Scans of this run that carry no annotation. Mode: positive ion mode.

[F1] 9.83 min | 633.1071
[158.9632:222],[165.1297:137],[225.0774:134],[226.9497:266],[407.2221:242],[411.2550:137],[430.9154:203],[459.2203:193],
[460.2224:171],[473.2281:244],[476.2280:173],[485.2310:190],[486.2013:146],[499.2177:198],[517.2505:173],[545.2488:186],
[559.2695:999],[560.2789:186],[573.2377:149],[587.2597:347],[588.2777:132],[619.2939:256]

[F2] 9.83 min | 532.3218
[127.0754:456],[220.9313:543],[226.9541:802],[233.1508:703],[278.1491:444],[299.1856:481],[326.9929:531],[335.2830:654],
[337.7986:592],[344.1898:444],[366.8992:580],[437.3132:506],[442.8076:469],[472.3720:444],[517.0945:567],[521.3666:506],
[521.8943:567],[528.9927:494],[529.1438:604],[529.2216:531],[530.3726:642],[530.5297:999]

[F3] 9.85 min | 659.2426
[165.1266:509],[226.9495:999],[253.8745:863],[264.2678:472],[271.1010:445],[287.0994:436],[322.2310:527],[471.0970:427],
[499.2098:618],[537.2333:636],[587.2549:554],[599.2617:763],[600.2621:554],[601.2706:500],[609.2462:790],[613.2475:681],
[627.2549:826],[628.4171:454],[641.2646:908],[642.2696:536],[657.3826:427],[657.5061:445]

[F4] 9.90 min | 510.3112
[106.9492:106],[174.9341:94],[186.0780:131],[216.9005:115],[220.9319:99],[226.9551:149],[298.3126:97],[304.9215:108],
[306.8976:108],[310.8864:97],[325.2147:110],[333.1480:115],[350.1204:106],[373.2021:108],[443.7014:121],[451.8254:101],
[489.2631:110],[505.7492:108],[507.3168:250],[507.3694:164],[507.5212:113],[508.5463:999]

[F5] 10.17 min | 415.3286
[109.1046:680],[133.0702:624],[136.1297:610],[147.1105:624],[161.1315:763],[163.1513:846],[171.0024:666],[172.1286:638],
[178.1682:763],[191.1785:624],[197.1409:652],[203.1836:597],[221.0797:555],[326.2922:555],[355.3046:569],[369.3555:555],
[371.7335:666],[373.1443:583],[375.2850:763],[379.3316:708],[381.8098:721],[413.2635:999]

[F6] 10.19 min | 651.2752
[109.1025:114],[226.9493:108],[273.1764:104],[362.9229:108],[436.2781:108],[458.2398:116],[473.2311:234],[474.2309:176],
[486.1977:102],[523.2688:106],[533.2568:164],[559.2705:999],[560.2676:332],[561.2744:176],[562.2864:137],[587.2632:431],
[588.2663:141],[633.3087:193],[634.3094:118],[635.3107:182],[648.4455:124],[649.2889:106]

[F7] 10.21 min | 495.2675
[138.0943:130],[161.1340:209],[166.9689:151],[190.0820:185],[190.8237:151],[211.0573:154],[226.9522:999],[249.1435:137],
[283.3152:130],[316.7955:144],[327.1988:147],[362.9176:383],[384.0844:130],[393.2817:130],[417.2999:133],[457.3416:154],
[477.3694:154],[479.4154:157],[481.7060:185],[489.3719:164],[492.3662:137],[492.5469:147]

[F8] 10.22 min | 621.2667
[122.9942:229],[125.9384:189],[146.1513:193],[217.1173:189],[230.9230:180],[235.1227:180],[294.1913:197],[413.3574:209],
[430.2259:221],[447.2317:233],[461.2432:289],[505.2219:353],[561.2885:999],[562.2943:421],[563.2869:233],[563.4248:200],
[564.2792:189],[593.2751:377],[618.4672:189],[619.4100:281],[619.5181:185],[619.6082:189]

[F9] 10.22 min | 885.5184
[158.9638:214],[226.9524:120],[292.9773:92],[300.8306:122],[362.2069:94],[411.4900:99],[413.2668:785],[414.2761:128],
[414.7840:101],[434.9076:97],[447.9371:97],[492.1717:94],[494.5624:107],[495.3007:999],[496.3022:514],[497.3134:92],
[498.8927:94],[657.5106:92],[674.4600:94],[746.3759:107],[817.3984:99],[881.5710:105]

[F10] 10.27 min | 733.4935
[163.0959:687],[165.0896:655],[175.9336:749],[184.8939:780],[195.0012:780],[215.0203:687],[230.9267:702],[231.1355:655],
[293.2508:999],[310.9398:890],[343.1548:827],[362.9337:702],[411.1926:655],[430.9038:687],[455.0857:702],[511.4598:671],
[575.3946:843],[599.4361:733],[636.4636:733],[660.1641:671],[696.5351:671],[730.4978:843]

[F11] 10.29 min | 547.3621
[155.0679:107],[159.1115:101],[193.0147:609],[223.1320:94],[226.9584:98],[254.9128:100],[295.1546:105],[298.9175:88],
[305.1383:999],[306.1384:145],[323.1482:310],[324.1450:100],[325.1747:94],[384.7044:96],[386.7762:109],[433.2610:130],
[436.2863:101],[464.2967:90],[471.8580:92],[543.3441:96],[545.3602:168],[545.3940:195]

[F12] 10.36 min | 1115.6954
[151.0717:74],[158.9661:162],[226.9526:287],[227.9596:67],[228.1069:88],[317.1571:74],[339.0919:64],[352.9226:64],
[370.9753:67],[427.0244:71],[478.1526:62],[566.8964:65],[569.3798:999],[570.0916:62],[570.3810:394],[571.3887:136],
[572.3919:84],[687.2877:68],[697.1111:64],[884.9456:75],[891.2446:67],[983.2854:77]

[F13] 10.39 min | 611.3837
[137.1019:45],[142.0727:56],[212.1983:107],[259.0765:57],[283.3149:51],[295.2913:64],[339.0365:49],[340.1515:59],
[345.1338:104],[347.1320:51],[379.9217:67],[443.4911:48],[510.7648:45],[545.1038:45],[569.3774:999],[570.3837:303],
[571.3947:144],[578.8587:54],[599.3644:56],[607.9022:56],[609.3998:66],[609.5275:46]

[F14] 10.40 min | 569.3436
[158.9635:314],[226.9497:628],[285.2336:119],[294.9376:427],[307.8849:127],[321.9804:124],[336.2307:119],[348.2593:116],
[355.2958:132],[362.9224:999],[430.9144:480],[456.3233:119],[457.2351:269],[470.3103:121],[512.3165:145],[532.3481:137],
[533.3267:150],[534.3062:171],[548.4532:121],[566.4059:140],[566.6588:127],[567.4354:219]

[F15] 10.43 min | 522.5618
[184.8874:999],[207.1687:537],[232.9566:537],[252.8709:562],[258.2602:537],[270.3217:899],[276.1580:549],[307.1527:699],
[318.8886:637],[320.8643:937],[354.9771:649],[372.9439:774],[401.8689:624],[413.2682:624],[435.3679:549],[441.3099:575],
[445.0557:562],[452.3873:575],[485.6667:575],[489.3097:587],[509.3308:637],[520.3968:624]

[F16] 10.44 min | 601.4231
[119.0942:666],[158.9693:929],[161.1211:708],[173.1535:694],[226.9465:985],[227.1846:610],[243.1666:652],[292.2450:708],
[294.9356:569],[362.9301:999],[373.2361:721],[408.8976:624],[447.7470:721],[449.0914:666],[457.3367:555],[503.3787:652],
[536.7800:541],[545.7869:721],[557.2382:597],[573.5411:597],[599.4205:943],[599.8321:583]

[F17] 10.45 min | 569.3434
[153.1259:164],[158.9633:397],[200.1252:195],[226.9519:999],[235.1855:164],[245.7369:164],[294.9379:407],[362.9259:674],
[363.9433:178],[407.3213:188],[424.8999:174],[430.9166:513],[456.0904:181],[457.2461:328],[457.5367:164],[471.1187:157],
[482.1553:164],[498.8075:154],[533.3286:174],[539.5508:188],[566.6153:212],[567.4131:287]

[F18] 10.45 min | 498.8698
[52.9406:85],[115.8456:81],[158.9645:142],[163.1460:94],[173.0906:89],[184.8876:114],[195.0948:90],[216.9293:90],
[226.9498:999],[252.8829:96],[266.9877:85],[279.1926:98],[285.0258:94],[312.3262:81],[320.8601:83],[352.9122:87],
[362.9290:206],[364.9291:79],[372.1524:81],[455.3401:139],[495.5630:133],[497.3132:100]

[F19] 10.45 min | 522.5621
[158.9633:592],[184.8876:765],[195.1142:469],[248.0511:555],[252.8723:962],[271.3204:679],[273.1366:457],[320.8608:999],
[328.3802:481],[329.2427:457],[348.2154:432],[385.1884:494],[388.8532:506],[453.1749:481],[456.3454:789],[457.8390:432],
[458.2010:642],[481.3733:506],[490.3006:555],[507.0783:494],[519.3557:543],[520.3337:444]

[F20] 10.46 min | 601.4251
[158.9594:732],[226.9483:999],[243.9369:227],[244.1825:318],[307.0480:204],[317.9013:346],[320.8641:216],[320.9782:204],
[332.9003:250],[352.7874:199],[362.9188:255],[393.2591:267],[491.2839:210],[503.2313:204],[511.7951:267],[532.7717:210],
[536.0707:250],[566.8779:227],[570.2949:244],[598.8964:255],[599.3562:221],[599.4310:721]

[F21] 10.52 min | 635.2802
[226.9499:757],[227.9523:142],[294.9331:142],[362.9258:742],[430.9128:673],[448.2177:140],[461.2242:146],[462.2292:146],
[489.2626:166],[498.9037:230],[533.2599:127],[561.2827:999],[562.2819:597],[563.2975:388],[564.3041:243],[569.3749:524],
[570.3823:219],[589.2694:127],[607.2787:171],[632.4847:217],[633.4178:274],[633.4802:156]

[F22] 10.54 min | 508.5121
[156.9867:540],[226.9504:567],[228.0818:635],[230.9221:621],[242.7968:581],[256.2639:999],[304.9826:554],[306.8918:567],
[347.7950:567],[371.1781:635],[376.8659:554],[386.7202:554],[389.3431:635],[397.2331:594],[439.1540:973],[445.3191:608],
[464.2824:594],[472.7519:621],[505.4202:662],[506.3065:581],[506.3412:919],[506.4037:554]

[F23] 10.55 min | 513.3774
[106.9593:797],[130.1201:464],[173.0932:646],[242.9264:484],[243.9350:424],[244.9295:706],[264.9344:444],[306.8984:726],
[311.9008:444],[312.8857:454],[381.7081:414],[384.8292:424],[413.2678:484],[442.8889:414],[444.3925:424],[449.3403:464],
[471.8002:999],[483.7956:414],[488.2096:464],[497.3684:414],[510.8321:605],[511.8177:484]

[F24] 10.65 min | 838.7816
[60.9626:107],[158.9635:172],[173.9091:115],[226.9512:999],[259.1252:95],[294.9344:162],[301.1280:109],[322.8755:93],
[362.8403:95],[362.9287:225],[425.3321:95],[430.9182:131],[439.1064:91],[484.3619:101],[494.3119:91],[498.9148:99],
[566.8896:558],[602.2345:103],[634.8745:160],[671.7759:91],[702.8616:281],[770.8525:138]

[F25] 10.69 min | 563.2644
[135.0527:313],[158.9651:466],[226.9500:999],[227.9626:201],[244.8926:209],[294.9424:637],[362.9256:887],[430.9129:466],
[433.1951:265],[435.2510:622],[447.2176:589],[450.8696:216],[461.2316:339],[521.2997:287],[534.2649:246],[535.2688:365],
[535.3148:667],[536.2733:235],[536.3101:287],[560.3903:496],[561.2874:377],[561.4025:581]

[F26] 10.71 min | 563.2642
[133.1068:121],[158.9646:391],[226.9518:999],[294.9357:348],[362.9265:830],[430.9154:480],[434.2412:147],[435.2514:195],
[447.2209:562],[461.2420:141],[463.2447:134],[488.3815:128],[488.9271:119],[507.2812:132],[526.3282:123],[534.2526:130],
[535.2817:286],[535.3023:294],[536.2675:184],[560.3787:149],[561.2822:212],[561.4035:132]

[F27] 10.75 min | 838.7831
[138.9583:102],[214.1649:87],[226.9505:999],[227.9608:177],[291.1909:88],[301.2339:90],[362.9236:293],[399.1043:98],
[408.2093:96],[430.9119:88],[488.1872:94],[504.8485:102],[566.8899:311],[567.8905:138],[634.8757:114],[660.8071:100],
[682.8112:94],[702.8564:193],[703.8614:94],[715.8145:96],[770.8400:90],[834.4985:88]

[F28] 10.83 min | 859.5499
[172.0061:42],[175.1554:54],[218.8926:46],[226.9507:187],[299.1143:45],[315.1521:44],[388.0934:46],[433.3282:44],
[438.5002:109],[439.2843:66],[440.4335:45],[441.2976:999],[442.2995:137],[443.3057:76],[444.8932:59],[598.4404:43],
[618.3316:53],[740.7761:45],[796.7621:46],[843.8538:44],[855.5523:43],[857.7128:58]

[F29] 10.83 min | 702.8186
[158.9644:313],[226.9519:695],[227.9422:91],[249.1820:89],[260.2224:89],[261.1608:96],[288.9315:110],[362.9275:408],
[430.9143:999],[431.9173:158],[450.4440:88],[498.9020:256],[518.2518:88],[566.8882:208],[567.8902:108],[569.3784:244],
[570.3802:119],[617.4074:93],[673.4751:89],[699.4728:93],[699.5298:134],[700.4928:91]

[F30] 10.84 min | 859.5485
[218.9205:42],[226.9515:162],[228.9650:45],[238.9097:57],[272.1749:53],[312.2643:45],[315.1645:54],[362.9394:60],
[407.3191:44],[438.5045:74],[440.5124:44],[441.1446:45],[441.2986:999],[442.3029:227],[443.3065:68],[444.3043:53],
[448.8909:49],[463.1028:43],[482.3338:54],[524.8348:61],[600.7855:45],[728.7907:66]

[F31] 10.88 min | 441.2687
[126.8979:41],[133.8421:43],[165.1344:46],[189.0125:45],[226.9474:129],[243.9144:42],[288.7094:41],[306.8932:61],
[315.1552:113],[316.1646:48],[329.2273:50],[334.1133:61],[350.8563:45],[372.1705:59],[373.1810:41],[387.0097:46],
[407.2157:42],[407.8184:41],[436.3263:43],[438.5002:999],[439.2934:41],[439.5043:690]

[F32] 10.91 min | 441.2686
[211.8990:35],[212.2352:36],[215.2585:40],[226.9491:67],[242.1556:41],[248.9074:33],[259.8616:34],[264.8940:35],
[281.9961:36],[315.1559:88],[316.3061:40],[317.1952:37],[331.9964:33],[334.7946:33],[350.3576:45],[371.1632:63],
[409.3721:36],[438.5025:999],[439.3381:74],[439.3761:33],[439.4094:38],[439.5029:549]

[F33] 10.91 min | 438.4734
[115.0371:744],[179.1068:654],[186.8982:690],[237.9956:799],[242.2795:890],[270.3181:999],[301.1786:781],[304.9726:744],
[315.1463:890],[316.9507:635],[347.9255:817],[361.2180:672],[371.1468:890],[371.7989:871],[379.1689:799],[400.9473:981],
[401.2861:690],[406.9595:799],[416.3683:835],[436.3911:635]

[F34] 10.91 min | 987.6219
[111.9816:108],[158.9657:276],[226.9470:239],[325.1455:97],[341.1061:115],[438.5000:217],[441.2975:999],[442.2963:197],
[484.9077:181],[500.1147:108],[526.9301:102],[569.3758:336],[570.3922:148],[590.1945:106],[689.2490:95],[719.2850:117],
[752.9296:99],[770.8352:126],[839.5430:104],[908.7664:110],[983.6384:104],[984.5652:99]

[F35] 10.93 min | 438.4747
[120.9851:293],[165.9881:331],[166.0881:299],[199.1339:318],[212.2476:274],[221.1864:286],[223.2157:356],[225.8491:299],
[294.9875:280],[315.1541:999],[321.8785:312],[329.8108:293],[363.2383:293],[364.0087:312],[369.9642:299],[371.1608:401],
[371.2516:388],[391.1969:324],[406.2385:305],[426.2600:331],[433.0864:394],[436.1100:401]

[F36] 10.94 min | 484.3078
[202.0929:74],[206.0423:310],[207.0403:68],[225.1736:81],[345.2551:62],[370.3663:74],[380.3492:97],[410.1349:59],
[417.3165:71],[438.8392:59],[441.2983:999],[442.1810:59],[442.2985:322],[442.8006:63],[459.3170:109],[479.2589:63],
[481.2729:59],[481.7894:63],[482.3065:85],[482.4231:62],[482.5149:57],[482.7947:69]

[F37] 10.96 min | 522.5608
[125.8356:542],[142.9399:506],[162.9351:481],[184.8918:939],[218.9214:493],[226.9464:602],[232.1341:566],[238.9117:481],
[250.8803:542],[252.8807:518],[252.9653:638],[253.8809:758],[268.9622:506],[288.9189:999],[337.8611:493],[347.9778:650],
[362.9189:807],[455.3342:602],[456.8516:493],[457.3239:493],[520.4250:795],[520.5930:662]

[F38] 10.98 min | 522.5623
[184.8888:486],[185.8901:413],[200.9536:260],[226.9505:313],[271.3203:473],[306.8907:386],[320.8618:999],[328.1310:260],
[330.8550:513],[332.2357:286],[353.3517:253],[384.2550:246],[388.8528:500],[438.7542:273],[441.2946:419],[443.2975:280],
[473.8523:346],[482.3907:306],[518.3486:280],[519.4148:286],[520.3262:306],[520.5768:253]

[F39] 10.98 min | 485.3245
[137.0574:78],[184.8956:76],[220.9400:107],[226.9541:63],[229.1203:84],[230.9254:89],[315.1599:116],[358.9067:103],
[387.2582:55],[389.8739:91],[441.2972:999],[442.3009:460],[443.2968:213],[446.4376:105],[482.3062:82],[483.2873:91],
[483.3423:101],[483.4492:99]

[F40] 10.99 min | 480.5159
[206.0425:52],[226.9520:41],[256.2519:48],[315.1567:118],[335.9026:48],[343.2119:49],[366.9066:58],[380.8876:52],
[386.8538:48],[411.1054:54],[414.9967:61],[433.2271:46],[435.9696:56],[440.3440:54],[441.2971:999],[442.3030:167],
[443.3056:73],[445.9961:52],[462.5221:54],[477.3768:72],[478.4907:74]

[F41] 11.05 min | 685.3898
[168.0893:281],[189.0049:241],[226.9526:999],[294.9288:235],[304.8896:241],[330.2403:264],[406.8195:270],[484.3430:247],
[486.2678:356],[502.8609:298],[527.5294:293],[535.4949:247],[539.3568:270],[583.6233:276],[587.7222:327],[620.4946:276],
[640.3430:258],[677.2842:316],[681.4632:362],[682.3318:281],[683.6650:241],[683.7430:293]

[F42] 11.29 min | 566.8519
[95.0955:60],[158.9634:224],[163.0394:62],[173.7959:65],[226.9512:999],[292.9602:60],[294.9398:307],[296.9395:64],
[361.0638:69],[362.9262:759],[430.9153:603],[431.9141:111],[455.8487:61],[497.3901:98],[498.8992:95],[548.6229:64],
[563.4625:60],[563.8641:65],[564.2801:60],[564.6001:62],[565.1835:75],[565.2891:64]

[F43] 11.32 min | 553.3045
[142.9374:51],[185.1258:71],[201.8633:45],[215.1098:52],[254.2834:47],[270.2758:60],[297.7278:49],[362.9286:49],
[441.2173:163],[441.2896:180],[443.2183:79],[476.3037:46],[497.2780:999],[498.2832:220],[499.2843:140],[506.1285:51],
[515.2452:46],[515.2917:52],[516.5201:50],[518.3582:49],[551.3507:66],[551.6248:72]

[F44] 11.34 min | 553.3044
[136.1134:44],[207.0946:43],[211.0342:37],[216.8301:43],[311.2549:53],[366.3171:38],[383.3242:37],[385.1501:51],
[433.4148:47],[441.2144:161],[441.3003:52],[442.2142:38],[488.0081:37],[497.2780:999],[498.1197:40],[498.2841:261],
[499.2829:146],[515.3005:38],[516.0734:50],[538.3137:40],[550.6249:72],[551.3670:99]

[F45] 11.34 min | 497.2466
[158.9644:204],[184.8907:85],[193.0738:76],[226.9504:999],[227.9476:74],[255.2977:100],[267.7758:76],[294.9430:104],
[298.9075:72],[327.8725:79],[362.9286:216],[382.7283:102],[406.7198:72],[455.3094:81],[455.3562:74],[478.4965:85],
[494.5624:911],[495.3188:85],[495.3549:90],[495.3987:247],[495.5269:90],[495.5688:388]

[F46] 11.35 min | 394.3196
[134.0962:999],[149.0262:430],[158.9645:827],[177.8788:408],[226.9472:570],[240.9622:387],[254.2938:613],[282.2276:505],
[307.1497:430],[315.2283:462],[322.2481:741],[323.2507:408],[344.2534:580],[355.2521:376],[368.8258:505],[392.2405:591]

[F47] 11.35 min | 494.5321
[103.1146:257],[120.9653:191],[122.0645:170],[158.9636:439],[208.8800:186],[215.8962:215],[226.9510:999],[246.8524:195],
[270.3189:174],[274.8040:178],[288.9182:294],[352.3956:182],[362.9265:273],[377.2269:245],[425.1961:199],[451.3421:174],
[455.3008:178],[456.3105:182],[462.3009:257],[477.4130:211],[489.7993:174],[491.7878:186]

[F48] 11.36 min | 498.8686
[80.9615:39],[158.9657:108],[159.9727:38],[184.8931:53],[226.7991:39],[226.9508:999],[227.9551:112],[228.9579:36],
[294.9397:103],[318.3311:40],[320.8582:46],[330.9209:36],[362.9218:203],[363.9246:62],[430.9145:58],[457.3473:43],
[467.3058:36],[495.5722:75],[496.3618:40],[496.5660:72],[496.8573:36],[497.3633:45]

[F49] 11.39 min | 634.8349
[158.9644:305],[226.9512:592],[227.9626:129],[234.1766:104],[237.1465:93],[294.9409:299],[301.2244:88],[360.3987:81],
[362.9260:999],[363.9320:90],[430.9146:545],[431.9261:84],[432.9273:90],[498.8996:207],[566.9217:81],[569.3802:99],
[569.4711:105],[571.3770:96],[631.4315:84],[631.5070:119],[632.3889:111],[632.4808:665]

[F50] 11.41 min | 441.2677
[98.1060:43],[158.9691:42],[171.0075:42],[176.8555:59],[215.1421:45],[216.8914:41],[226.9553:76],[238.9242:44],
[305.0531:41],[314.2570:44],[319.0844:42],[325.0600:42],[345.0105:43],[346.7984:54],[361.2981:43],[384.3728:41],
[423.0520:42],[437.6635:51],[438.5021:999],[439.2761:66],[439.3184:52],[439.5063:723]

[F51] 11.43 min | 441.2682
[135.0030:49],[158.9631:52],[173.0134:58],[184.2088:57],[237.7499:60],[250.9493:51],[257.7610:49],[302.1776:59],
[305.6994:65],[307.8747:52],[315.1531:68],[322.7847:51],[349.9814:54],[371.1602:85],[371.1927:58],[371.2694:50],
[437.5210:53],[437.7625:51],[438.5006:999],[438.7834:52],[439.3207:73],[439.5049:926]

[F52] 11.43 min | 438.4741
[58.0546:705],[174.0291:803],[203.1574:705],[214.2561:999],[226.9518:705],[242.2793:862],[250.1523:960],[252.9681:881],
[272.2029:724],[277.2998:803],[280.7507:881],[315.1531:783],[321.8570:862],[322.8598:724],[322.8848:823],[347.0238:744],
[400.9153:685],[404.3858:724],[410.1898:724],[416.4982:744],[434.0849:685],[436.3354:744]

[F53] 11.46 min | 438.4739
[214.2568:780],[216.2697:794],[216.9229:588],[218.9178:561],[242.2790:767],[301.1770:643],[309.7068:548],[315.1561:588],
[317.9039:548],[319.2610:588],[325.0265:534],[340.3670:630],[368.9637:575],[369.6867:794],[371.1670:999],[373.1580:520],
[401.7679:561],[402.2587:575],[403.8530:534],[404.2331:712],[407.2238:684],[422.9563:548]

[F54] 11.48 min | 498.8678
[120.0802:42],[158.9640:148],[167.8546:41],[184.8898:56],[202.0473:37],[226.9517:999],[227.9547:73],[287.2548:37],
[294.9358:155],[295.9312:76],[362.9282:323],[364.9352:41],[388.8444:40],[399.4468:39],[430.9124:109],[431.9207:37],
[452.8490:38],[455.3753:50],[457.3303:48],[495.5649:51],[496.5390:66],[496.5737:85]

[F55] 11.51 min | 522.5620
[159.0236:427],[177.1303:516],[182.9418:505],[184.9314:999],[185.9507:528],[226.9984:640],[311.2332:460],[311.8727:516],
[320.9385:685],[384.9789:449],[388.9454:438],[442.3977:472],[442.5108:460],[456.4195:483],[458.5014:618],[485.5580:449],
[495.6676:505],[505.6083:483],[510.1479:472],[514.8705:472],[519.5874:629],[520.4996:438]

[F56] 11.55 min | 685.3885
[137.0952:247],[158.9699:554],[226.9559:999],[255.0914:277],[335.1822:295],[362.9354:259],[379.2790:319],[385.2404:289],
[429.2693:247],[430.9107:247],[436.8529:277],[485.3480:289],[489.3727:325],[551.4525:247],[597.3893:259],[614.8870:247],
[619.4061:301],[620.4368:253],[655.3853:313],[657.4351:373],[681.4765:307],[683.4294:247]

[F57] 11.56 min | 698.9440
[158.9646:131],[175.1212:88],[184.8990:93],[200.9572:88],[226.9522:999],[231.1987:91],[250.1534:110],[251.3131:86],
[277.1387:103],[307.8586:95],[311.2974:120],[347.2812:99],[362.9337:181],[364.9285:86],[430.9091:245],[431.9148:88],
[498.9023:131],[566.8874:443],[597.7932:89],[696.4763:150],[696.6091:126],[696.6479:120]

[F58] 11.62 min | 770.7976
[111.0904:81],[158.9668:228],[226.8246:79],[226.9509:999],[227.9620:77],[268.9685:93],[295.1200:86],[362.9241:398],
[364.9294:77],[378.9133:81],[383.0856:82],[430.9152:493],[442.3261:84],[457.2768:75],[498.9000:492],[499.8999:108],
[566.8851:267],[634.8754:533],[698.9761:84],[699.5287:81],[702.8463:147],[717.1038:105]

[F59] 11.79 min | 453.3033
[121.9941:98],[175.9928:85],[180.2032:89],[181.0294:100],[187.0816:999],[195.1659:104],[204.2569:87],[250.9711:83],
[262.0810:106],[322.3143:87],[353.2896:94],[363.0102:94],[370.9089:100],[371.2617:85],[385.0958:94],[388.0428:83],
[393.4451:91],[395.2159:121],[407.4377:153],[411.2555:85],[430.2690:87],[451.4790:240]

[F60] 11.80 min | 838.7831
[158.9987:69],[212.1899:75],[227.0040:999],[268.2361:76],[305.2432:73],[363.0108:167],[364.0103:72],[364.3559:85],
[431.0142:218],[499.0172:125],[561.4703:90],[567.0202:440],[568.0186:78],[569.0375:106],[631.5285:88],[635.0281:82],
[703.0260:169],[720.6360:81],[771.0466:127],[797.6842:70],[835.7437:72],[836.7678:91]

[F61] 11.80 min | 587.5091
[95.1043:459],[158.9983:999],[187.0841:489],[187.1740:377],[218.9642:449],[227.0061:989],[286.9851:449],[294.9984:377],
[298.9845:398],[304.8955:377],[333.3169:387],[352.9797:418],[420.9801:438],[422.9960:387],[489.7202:500],[541.3443:418],
[547.1163:510],[584.7513:408],[584.9543:561],[585.5050:601],[585.5782:612],[585.9899:449]

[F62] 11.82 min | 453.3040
[135.0837:68],[160.0015:60],[167.0777:78],[187.0804:999],[188.0822:56],[205.0943:57],[216.9719:66],[223.1640:62],
[224.1672:65],[242.9573:57],[259.0854:58],[261.0808:129],[281.9763:68],[293.9977:78],[319.0743:60],[320.9829:62],
[335.2970:64],[372.2521:58],[395.7901:58],[447.4697:62],[451.4787:98],[453.3077:56]

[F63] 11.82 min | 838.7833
[159.0021:101],[214.1313:117],[224.1731:132],[227.0040:999],[228.0131:101],[245.1215:130],[348.3091:101],[363.0165:321],
[431.0135:194],[499.0170:130],[500.0272:104],[500.0645:112],[513.4713:110],[518.4584:106],[567.0293:539],[568.0157:170],
[635.5807:106],[637.5559:110],[703.0279:507],[703.0845:145],[771.0253:158],[836.7893:134]

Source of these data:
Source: Cyanobacteria
MS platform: maXis
Preparation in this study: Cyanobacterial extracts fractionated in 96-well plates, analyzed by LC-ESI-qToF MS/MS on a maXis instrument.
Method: LC-ESI-qToF MS/MS, maXis
Dataset: Cyanobacteria
